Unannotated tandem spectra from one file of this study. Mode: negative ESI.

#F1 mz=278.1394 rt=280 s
278.1395 : 43
117.0191 : 100

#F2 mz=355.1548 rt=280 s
355.1548 : 100
267.1751 : 2

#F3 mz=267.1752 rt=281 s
267.1752 : 100

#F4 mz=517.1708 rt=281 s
517.1708 : 100

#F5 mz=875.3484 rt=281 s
417.1532 : 29
373.1649 : 50
355.1551 : 100
267.1739 : 8
255.1388 : 15

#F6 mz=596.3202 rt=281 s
596.3190 : 100

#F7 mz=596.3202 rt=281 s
596.3215 : 38
536.2997 : 100
311.2229 : 18

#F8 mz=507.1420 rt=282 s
507.1408 : 100
439.1372 : 8

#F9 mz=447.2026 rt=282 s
403.2055 : 64
361.2393 : 58
123.0453 : 100
67.0187 : 85

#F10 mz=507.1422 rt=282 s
507.1396 : 100
461.2171 : 6
439.1376 : 15
139.0012 : 5

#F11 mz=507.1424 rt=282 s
507.1406 : 100
439.1376 : 81

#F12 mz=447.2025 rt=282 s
447.1975 : 100
331.1915 : 12
245.1547 : 15
123.0452 : 22
107.0503 : 9

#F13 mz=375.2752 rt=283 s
375.2752 : 100

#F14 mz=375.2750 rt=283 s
375.2749 : 100
73.0293 : 20

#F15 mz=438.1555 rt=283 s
438.1557 : 100

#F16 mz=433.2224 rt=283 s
433.2226 : 100

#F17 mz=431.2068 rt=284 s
431.2072 : 100

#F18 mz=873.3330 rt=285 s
417.1551 : 25
373.1643 : 46
356.1603 : 1
355.1554 : 100
311.1656 : 6
267.1750 : 8
255.1393 : 19
251.1452 : 3
211.1497 : 7
117.0194 : 8
73.0293 : 1

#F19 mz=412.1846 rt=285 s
412.1846 : 27
411.1810 : 100

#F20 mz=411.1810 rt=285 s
411.1810 : 100

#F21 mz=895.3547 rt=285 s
439.1765 : 100
395.1863 : 45
369.2067 : 17
351.1965 : 39
293.1536 : 7
237.1279 : 8
113.0246 : 10

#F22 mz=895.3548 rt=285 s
439.1765 : 100
395.1869 : 18
369.2075 : 5
351.1965 : 22
293.1549 : 5
113.0244 : 3

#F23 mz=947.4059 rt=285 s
947.4061 : 12
898.3724 : 1
897.3651 : 4
896.3578 : 8
895.3546 : 14
876.3436 : 2
875.3403 : 9
874.3361 : 27
873.3329 : 56
494.2384 : 1
493.2337 : 5
492.2319 : 28
491.2288 : 100

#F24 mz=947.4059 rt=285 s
491.2288 : 100

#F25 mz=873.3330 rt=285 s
417.1548 : 28
373.1643 : 50
355.1552 : 100
311.1654 : 6
267.1752 : 8
255.1392 : 17
251.1440 : 3
211.1490 : 6
117.0193 : 8
73.0294 : 2

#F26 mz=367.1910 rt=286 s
367.1910 : 100

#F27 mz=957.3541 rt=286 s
501.1784 : 100

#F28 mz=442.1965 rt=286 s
442.1952 : 100
397.1293 : 10
298.1894 : 10
280.1781 : 9
117.0194 : 17

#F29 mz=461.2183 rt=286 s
461.2183 : 100

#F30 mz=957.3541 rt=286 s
209.8692 : 100

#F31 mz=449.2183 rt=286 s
449.2183 : 100

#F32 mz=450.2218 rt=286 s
450.2218 : 29
449.2183 : 100

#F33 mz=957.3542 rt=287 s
501.1789 : 100

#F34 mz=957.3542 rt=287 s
501.1761 : 100

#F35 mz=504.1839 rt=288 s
504.1883 : 39
458.1809 : 64
279.2331 : 100
152.9960 : 16

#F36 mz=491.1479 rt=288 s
491.1485 : 100
445.2176 : 1

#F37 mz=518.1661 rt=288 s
518.1661 : 10
495.1495 : 1
494.1484 : 8
493.1447 : 25
492.1516 : 28
491.1482 : 100

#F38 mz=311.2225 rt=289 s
311.2225 : 100

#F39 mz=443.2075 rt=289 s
443.2076 : 100

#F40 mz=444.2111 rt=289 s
444.2110 : 27
443.2074 : 100
